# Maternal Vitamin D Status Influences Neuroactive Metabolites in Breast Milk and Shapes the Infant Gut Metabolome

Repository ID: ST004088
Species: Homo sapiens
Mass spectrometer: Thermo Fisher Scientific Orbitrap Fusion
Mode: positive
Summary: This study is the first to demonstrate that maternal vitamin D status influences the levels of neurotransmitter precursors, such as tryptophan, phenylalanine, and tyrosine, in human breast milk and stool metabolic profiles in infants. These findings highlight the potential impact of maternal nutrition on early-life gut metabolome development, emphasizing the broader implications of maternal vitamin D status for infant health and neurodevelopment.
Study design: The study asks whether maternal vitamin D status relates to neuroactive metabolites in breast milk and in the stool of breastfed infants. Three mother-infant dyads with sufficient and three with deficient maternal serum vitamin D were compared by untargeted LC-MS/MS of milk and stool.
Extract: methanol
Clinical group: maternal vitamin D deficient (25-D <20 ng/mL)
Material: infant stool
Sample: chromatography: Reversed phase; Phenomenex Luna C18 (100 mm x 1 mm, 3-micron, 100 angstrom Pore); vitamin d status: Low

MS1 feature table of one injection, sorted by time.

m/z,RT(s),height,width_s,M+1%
589.168,126,2.3e4,16,-
434.188,126,2.2e4,8,-
517.148,126,1.6e4,4,-
258.095,126,1.5e4,19,-
129.102,127,1.5e4,20,-
266.092,127,3.3e4,13,-
274.081,127,3.0e4,14,-
282.067,127,2.7e4,16,-
113.071,127,2.4e4,24,-
203.032,127,2.4e4,21,-
365.084,127,2.1e4,10,-
411.142,127,2.0e4,16,-
419.139,127,1.9e4,10,-
520.678,127,1.9e4,16,69
286.605,127,1.7e4,16,-
369.158,127,1.7e4,12,-
438.645,128,4.1e4,26,53
140.082,128,3.0e4,21,-
428.145,128,2.4e4,16,48
292.024,128,1.7e4,18,-
552.212,128,1.7e4,15,-
500.166,128,1.7e4,15,-
147.113,128,1.5e4,19,-
338.113,128,4.1e4,20,-
345.083,128,3.0e4,22,-
427.117,128,2.8e4,17,-
436.142,128,1.8e4,5,-
542.092,128,1.8e4,21,-
617.175,128,1.8e4,13,-
618.181,128,1.6e4,13,-
626.684,128,1.5e4,13,-
527.136,129,1.2e5,28,19
511.163,129,8.3e4,16,-
454.619,129,6.7e4,29,40
192.047,129,2.8e4,13,-
366.624,129,2.7e4,11,-
282.078,129,2.5e4,9,-
399.058,129,1.9e4,16,-
191.972,129,1.6e4,15,-
414.045,130,3.6e4,10,-
446.633,130,2.8e4,19,-
329.108,130,2.6e4,19,-
200.044,130,1.8e4,5,-
414.357,130,1.6e4,26,-
549.189,130,1.6e4,9,-
374.612,130,1.5e4,16,-
544.147,130,3.1e4,15,-
380.040,130,2.3e4,17,-
436.133,130,1.8e4,8,-
273.062,130,1.6e4,18,-
419.131,130,1.5e4,16,-
398.050,131,5.1e4,18,-
218.102,131,4.2e4,19,-
511.673,131,3.6e4,15,-
181.071,131,3.2e4,5,-
278.008,131,3.1e4,19,-
256.079,131,2.6e4,19,-
354.099,131,2.1e4,15,-
283.067,131,2.0e4,18,-
184.058,131,2.0e4,13,-
302.591,131,1.8e4,12,-
303.217,131,1.7e4,30,-
372.099,131,1.7e4,20,-
444.621,131,1.6e4,18,-
260.053,131,8.9e4,14,-
187.058,131,6.2e4,24,-
133.032,131,5.5e4,16,-
117.102,131,5.3e4,21,-
382.599,131,3.0e4,15,-
290.064,131,2.4e4,11,-
233.051,131,2.3e4,22,-
294.603,131,1.8e4,15,-
638.231,131,1.7e4,13,-
444.368,131,1.6e4,26,-
472.630,131,1.5e4,11,-
519.662,132,2.3e4,16,-
363.086,132,1.9e4,10,-
428.136,132,1.7e4,18,-
266.083,132,2.6e4,20,-
527.648,133,7.1e4,17,44
244.079,133,6.2e4,15,-
371.300,133,5.2e4,5,-
512.175,133,2.0e4,12,-
276.592,133,1.8e4,14,-
264.068,133,1.6e4,22,-
444.119,133,3.5e4,18,-
346.102,133,3.2e4,19,-
184.049,133,2.2e4,20,-
420.147,133,2.0e4,18,-
436.122,134,2.6e4,20,46
131.045,134,2.1e4,12,-
181.071,134,3.1e4,4,-
191.077,134,2.2e4,11,-
364.045,134,2.0e4,21,-
284.581,134,1.6e4,16,-
354.088,136,5.6e4,23,31
245.982,136,4.6e4,21,-
355.088,136,3.0e4,18,-
199.977,136,2.8e4,21,-
537.654,136,1.7e4,20,-
292.567,136,1.7e4,18,-
272.054,136,3.0e4,30,-
139.988,136,2.1e4,37,-
106.086,137,3.1e4,30,-
536.149,138,2.7e4,21,-
293.567,138,1.8e4,16,-
382.055,138,6.3e4,19,-
263.993,138,1.9e4,19,-
200.984,138,1.6e4,24,-
265.000,139,1.0e5,24,-
393.297,139,1.9e4,19,-
120.102,140,3.0e4,32,-
127.979,140,1.9e4,19,-
181.071,140,3.2e4,21,-
398.129,140,2.7e4,9,-
321.227,140,2.2e4,31,-
267.001,140,2.1e4,23,-
128.951,141,4.3e4,22,-
113.035,141,2.6e4,14,-
163.977,142,2.4e4,20,-
115.964,142,1.5e4,44,-
446.383,142,1.7e4,24,-
371.330,143,6.0e4,33,-
527.092,145,5.2e4,11,-
371.300,145,5.0e4,8,-
256.568,145,4.3e4,13,-
248.579,145,2.8e4,11,-
543.087,146,1.8e4,18,-
531.202,146,1.8e4,9,-
310.095,146,1.5e4,3,-
528.100,147,5.2e4,14,-
371.329,147,5.6e4,7,-
496.150,147,1.6e4,11,-
265.554,147,1.6e4,11,-
404.051,147,4.8e4,13,-
360.061,147,3.1e4,12,-
238.038,147,2.7e4,22,-
405.059,148,1.1e5,14,15
427.192,148,4.0e4,9,-
311.110,148,3.8e4,5,-
232.082,148,3.0e4,12,-
385.181,148,2.8e4,10,-
329.588,148,2.6e4,9,-
415.192,148,1.9e4,11,-
321.599,148,1.8e4,10,-
337.073,148,4.3e4,10,-
395.051,148,3.3e4,12,-
319.035,148,3.2e4,13,-
397.181,148,2.3e4,9,-
215.055,148,2.2e4,12,-
151.039,148,1.6e4,13,-
197.044,149,3.8e4,11,-
214.071,149,2.7e4,11,-
121.028,149,2.4e4,13,-
195.028,149,2.2e4,11,-
167.034,149,2.2e4,14,-
459.164,149,2.1e4,11,-
339.071,149,1.9e4,9,-
530.101,149,1.6e4,13,-
256.577,149,1.6e4,13,-
256.082,149,8.3e4,11,14
250.092,149,3.7e4,12,-
204.033,149,2.8e4,14,-
641.200,149,2.7e4,9,-
196.060,149,2.7e4,13,-
381.035,149,1.9e4,15,-
413.176,149,1.9e4,11,-
329.087,150,9.4e4,10,-
321.098,150,6.1e4,10,-
371.300,150,5.9e4,6,22
338.073,150,4.7e4,10,30
382.043,150,3.1e4,14,-
544.095,150,1.9e4,20,-
310.099,151,4.1e4,7,28
310.152,151,2.1e4,14,-
573.213,151,2.1e4,9,-
179.034,151,1.7e4,11,-
641.186,151,1.6e4,9,-
308.589,151,1.6e4,8,-
311.647,151,1.5e4,8,-
274.100,151,2.8e4,8,-
364.032,151,2.7e4,12,-
394.065,151,2.1e4,11,-
310.131,151,1.9e4,13,-
409.030,152,7.2e4,15,-
310.103,153,8.0e4,10,-
311.110,153,3.4e4,7,-
195.047,153,2.8e4,11,-
310.128,153,3.2e4,11,-
410.038,153,1.5e4,17,-
310.124,154,7.6e4,5,-
371.340,154,1.7e4,7,-
371.300,154,4.5e4,3,-
310.133,154,1.5e4,8,-
609.672,155,2.0e4,5,56
371.365,155,1.9e4,7,-
371.300,156,5.1e4,6,30
609.171,158,2.6e4,19,-
371.264,162,1.8e4,28,-
149.961,163,1.7e4,24,-
181.069,163,2.3e4,310,-
371.329,165,7.1e4,20,-
280.995,165,2.3e4,24,-
371.291,165,1.5e4,3,-
328.598,166,3.4e4,12,-
371.301,166,5.4e4,5,-
113.000,168,4.1e4,14,-
616.207,168,3.8e4,14,26
345.074,168,3.8e4,12,-
438.645,168,2.1e4,19,45
445.120,168,5.5e4,341,-
446.633,168,2.2e4,18,-
434.604,168,1.6e4,10,-
345.573,169,4.1e4,13,-
455.620,169,3.0e4,18,33
346.571,170,2.0e4,11,-
177.956,170,1.6e4,48,-
454.620,170,8.0e4,17,40
344.573,171,1.2e5,13,-
336.587,171,4.2e4,12,23
335.567,171,2.1e4,8,-
133.050,171,1.5e4,56,-
277.180,172,4.2e4,290,-
133.032,172,4.8e4,12,-
371.301,173,7.3e4,13,24
405.321,173,4.7e4,267,-
403.342,173,4.5e4,300,26
286.969,173,2.8e4,21,-
203.107,174,2.3e4,268,-
217.118,174,1.9e4,13,-
610.727,175,5.6e4,11,46
387.310,175,2.5e4,300,-
141.055,175,1.6e4,334,-
379.251,175,3.0e4,294,-
221.154,175,2.0e4,308,-
190.082,175,1.8e4,12,-
371.329,176,6.5e4,11,-
564.202,176,3.6e4,11,55
446.112,176,3.2e4,11,39
288.966,176,1.9e4,15,-
176.984,176,4.9e4,11,-
344.127,176,4.0e4,12,19
375.144,176,3.6e4,7,36
617.228,176,3.5e4,26,37
153.041,176,1.7e4,6,-
610.225,177,1.1e5,11,-
159.149,177,1.0e5,7,8
529.199,177,6.5e4,11,54
368.155,177,5.2e4,10,-
456.171,177,3.3e4,11,41
230.186,177,3.2e4,7,-
121.065,177,2.1e4,7,-
537.197,177,1.8e4,8,55
123.117,177,1.6e4,359,-
166.072,177,1.3e5,6,-
350.145,177,2.0e4,9,-
446.614,177,1.8e4,11,-
244.093,177,1.6e4,7,-
113.035,178,1.0e5,7,-
491.173,178,7.0e4,10,42
213.123,178,5.9e4,11,14
410.147,178,4.7e4,9,43
189.087,178,4.6e4,6,-
175.108,178,1.8e4,7,-
529.137,178,1.7e4,15,-
573.207,179,9.0e4,11,55
419.153,179,4.4e4,10,36
454.155,179,3.5e4,10,-
455.176,179,1.6e4,13,-
511.163,180,4.0e4,12,43
366.140,180,3.8e4,20,-
519.152,180,3.4e4,12,-
239.113,180,1.9e4,14,-
526.634,181,6.3e4,12,-
313.052,181,2.0e4,9,-
600.166,181,2.6e4,10,38
288.192,181,2.6e4,9,-
519.654,182,1.6e4,11,-
352.124,183,1.6e4,10,-
236.113,184,2.9e4,11,-
217.082,184,2.3e4,9,-
520.692,185,3.1e4,11,42
602.721,186,3.5e4,16,-
371.341,187,2.0e4,14,-
602.219,187,1.0e5,14,12
371.329,187,5.8e4,16,-
628.677,189,1.5e4,17,67
203.139,190,2.2e4,14,-
371.301,191,5.6e4,6,-
166.058,193,2.1e4,16,-
183.085,193,9.6e4,15,-
371.328,193,5.7e4,10,-
186.185,193,3.3e4,2,-
137.060,195,1.6e4,338,-
152.016,195,1.5e4,398,-
123.044,196,6.1e4,20,-
147.044,196,3.7e4,18,-
365.086,197,4.0e4,14,28
119.049,197,2.8e4,16,-
258.108,197,2.4e4,14,-
552.389,197,1.9e4,16,-
262.985,200,2.2e4,15,-
261.977,200,1.8e4,20,-
617.228,201,5.4e4,21,32
215.972,202,1.6e4,15,-
324.129,202,1.7e4,11,-
371.262,203,1.7e4,12,-
371.301,203,7.2e4,21,-
636.241,203,5.5e4,67,-
620.275,204,1.5e4,26,-
502.410,205,4.4e4,27,30
345.083,205,3.9e4,40,28
132.066,206,1.6e4,257,-
371.344,208,1.6e4,5,-
371.292,210,1.7e4,16,-
520.692,212,2.6e4,19,-
372.304,214,1.7e4,6,-
371.366,214,1.6e4,19,-
371.331,214,5.9e4,2,-
130.050,216,3.8e4,20,-
527.648,217,2.4e4,52,-
371.265,217,2.1e4,16,-
372.304,218,1.5e4,4,-
371.301,220,7.0e4,7,-
346.083,221,1.7e4,31,-
245.077,222,2.2e4,20,-
125.060,222,1.5e4,331,-
371.300,224,6.9e4,5,27
434.213,224,2.0e4,25,-
371.300,227,5.5e4,8,-
352.124,230,2.0e4,13,-
371.301,233,7.7e4,25,-
371.331,234,5.8e4,3,-
637.243,235,1.6e4,41,-
172.953,236,1.5e4,23,-
352.009,237,1.7e4,25,-
372.304,239,1.8e4,12,-
213.980,239,6.4e4,23,-
353.017,240,2.3e4,22,-
257.007,241,2.1e4,23,-
407.998,242,1.2e5,16,-
218.959,242,1.2e5,25,-
307.982,242,4.9e4,19,-
335.110,242,4.9e4,14,-
393.034,242,2.7e4,17,-
258.977,242,2.5e4,24,-
190.964,242,2.2e4,26,-
233.991,242,1.6e4,23,-
275.007,242,2.6e4,19,-
215.980,242,2.6e4,25,-
288.984,242,1.5e4,15,-
409.006,244,5.1e4,14,-
235.961,244,3.4e4,28,-
334.007,244,1.8e4,16,-
294.976,244,1.6e4,20,-
292.980,244,4.1e4,19,-
217.951,245,2.7e4,27,-
291.983,246,1.6e4,18,-
372.304,246,1.9e4,4,-
314.147,246,1.6e4,360,-
171.102,252,2.4e4,193,-
466.004,252,1.9e4,12,50
173.044,252,1.5e4,19,-
275.124,253,1.5e4,22,-
191.055,254,2.1e4,21,-
123.080,254,2.0e4,479,-
348.985,255,2.8e4,14,-
168.055,255,2.2e4,330,-
177.039,256,1.7e4,25,-
141.018,257,1.7e4,26,-
159.029,257,9.3e4,22,-
371.365,257,1.8e4,16,-
238.093,258,2.1e4,23,-
129.055,259,1.4e5,9,-
217.107,259,2.5e4,438,-
371.301,260,7.7e4,7,-
428.891,260,2.4e4,363,-
434.300,261,1.7e4,5,-
271.985,263,1.7e4,18,-
129.055,264,1.4e5,8,-
371.301,266,7.7e4,18,22
275.956,266,1.8e4,22,-
645.725,267,1.5e4,16,-
371.263,269,1.9e4,9,-
372.304,271,2.0e4,13,-
173.081,271,1.9e4,380,-
371.292,277,1.6e4,7,-
434.882,277,1.7e4,301,-
231.098,280,1.5e4,22,-
371.301,283,7.1e4,6,23
372.304,284,1.8e4,4,-
316.103,285,1.7e4,18,-
150.044,285,1.6e4,341,-
352.124,286,9.9e4,22,18
334.113,286,5.4e4,22,-
185.154,287,1.9e4,380,-
137.096,289,1.5e4,210,-
118.943,292,5.1e4,303,-
371.329,293,8.3e4,138,-
259.092,297,3.3e4,26,-
